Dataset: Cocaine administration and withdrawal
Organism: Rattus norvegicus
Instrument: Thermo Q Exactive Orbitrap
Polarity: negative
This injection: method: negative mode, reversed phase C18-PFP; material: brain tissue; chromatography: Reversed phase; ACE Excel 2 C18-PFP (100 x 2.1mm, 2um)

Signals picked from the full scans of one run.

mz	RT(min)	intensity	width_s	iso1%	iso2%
233.0	0.55	9.8e4	2	10	6
259.1	0.58	2.2e5	2	10	7
357.0	0.58	1.8e5	2	-	-
454.8	0.58	8.1e4	2	11	-
96.9	0.59	8.2e5	2	-	-
145.0	0.59	5.8e5	2	-	-
292.9	0.59	3.5e5	2	-	-
397.9	0.59	3.1e5	2	-	-
171.0	0.59	3.1e5	3	5	-
101.0	0.59	2.5e5	2	-	-
269.0	0.59	2.4e5	2	4	4
399.0	0.59	1.9e5	2	-	-
147.0	0.59	1.6e5	3	-	-
117.0	0.59	1.4e5	2	6	2
366.8	0.59	1.2e5	2	-	-
495.7	0.59	1.2e5	2	29	-
390.7	0.59	1.1e5	2	-	-
174.1	0.59	8.8e4	2	-	-
176.9	0.59	5.5e4	2	-	-
472.0	0.59	5.2e4	2	-	-
199.1	0.59	5.0e4	2	-	-
243.0	0.59	4.6e4	2	-	-
282.0	0.59	4.2e4	4	-	-
300.1	0.59	4.2e5	2	12	-
188.1	0.59	4.6e4	2	-	-
238.0	0.60	2.0e5	2	4	3
430.9	0.60	7.9e4	2	-	-
475.9	0.60	6.8e4	2	45	-
715.8	0.60	5.1e4	2	19	-
175.0	0.60	4.9e4	2	-	-
616.8	0.60	4.9e4	2	-	-
757.8	0.60	4.7e4	1	-	-
573.8	0.60	4.2e4	4	-	-
140.0	0.61	4.9e5	2	3	-
258.1	0.61	3.8e5	2	-	-
157.0	0.61	1.3e5	2	12	-
281.0	0.61	1.0e5	2	-	-
280.1	0.61	1.0e5	2	-	-
561.9	0.61	9.5e4	2	-	-
565.1	0.61	8.6e4	2	-	-
421.0	0.61	7.8e4	2	-	-
113.0	0.61	4.8e4	2	-	-
659.9	0.61	4.7e4	2	36	-
506.0	0.61	4.6e4	2	34	-
744.9	0.61	4.2e4	3	-	-
333.1	0.61	2.4e6	2	10	3
146.0	0.61	8.6e5	2	-	-
244.0	0.61	7.4e5	2	-	-
323.1	0.61	1.3e5	2	-	-
469.9	0.61	1.2e5	2	18	-
426.9	0.61	1.0e5	2	-	-
463.9	0.61	9.9e4	2	-	-
329.0	0.61	8.7e4	2	-	-
102.0	0.61	7.5e4	2	-	-
604.9	0.61	6.7e4	2	-	-
656.9	0.61	6.2e4	2	47	-
441.0	0.61	4.9e4	2	-	-
128.0	0.61	4.7e4	2	-	-
839.9	0.61	4.6e4	1	-	-
154.0	0.61	4.4e4	2	-	-
132.1	0.61	4.2e4	2	-	-
195.0	0.62	3.5e6	2	7	2
390.9	0.62	2.9e5	2	15	-
218.1	0.62	2.5e5	2	9	-
165.0	0.62	1.4e5	2	-	-
518.9	0.62	1.3e5	2	-	-
220.1	0.62	9.7e4	2	-	-
711.8	0.62	7.5e4	2	32	-
378.0	0.62	6.9e4	2	-	-
606.1	0.63	2.4e5	2	15	9
135.1	0.63	1.1e5	2	-	-
413.0	0.63	5.4e4	2	-	-
302.8	0.63	6.7e4	2	-	-
342.0	0.63	4.6e4	3	-	-
245.1	0.64	1.6e5	3	20	-
236.1	0.64	9.8e4	2	15	-
361.0	0.64	5.1e4	4	-	-
224.0	0.64	4.9e4	2	-	-
628.1	0.64	4.9e4	2	43	-
214.0	0.65	1.2e6	2	9	2
124.0	0.65	6.4e5	3	6	5
104.0	0.65	9.4e4	2	-	-
747.5	0.65	7.7e4	2	-	-
307.8	0.65	7.3e4	2	-	-
131.0	0.65	6.0e4	3	-	-
283.0	0.65	5.0e4	3	-	-
313.9	0.65	4.5e4	2	-	-
388.8	0.65	4.4e4	2	-	-
183.0	0.65	4.2e4	2	-	-
377.1	0.65	4.2e4	4	-	-
145.0	0.65	5.3e5	2	-	-
318.1	0.65	1.5e5	2	24	26
401.0	0.65	1.1e5	2	43	-
88.1	0.65	8.5e4	2	-	-
304.1	0.65	7.6e4	2	-	-
311.1	0.65	5.9e4	2	26	28
451.1	0.65	5.1e4	2	-	-
393.9	0.66	1.5e5	2	-	-
332.1	0.66	1.4e5	2	-	-
298.0	0.66	1.0e5	2	-	-
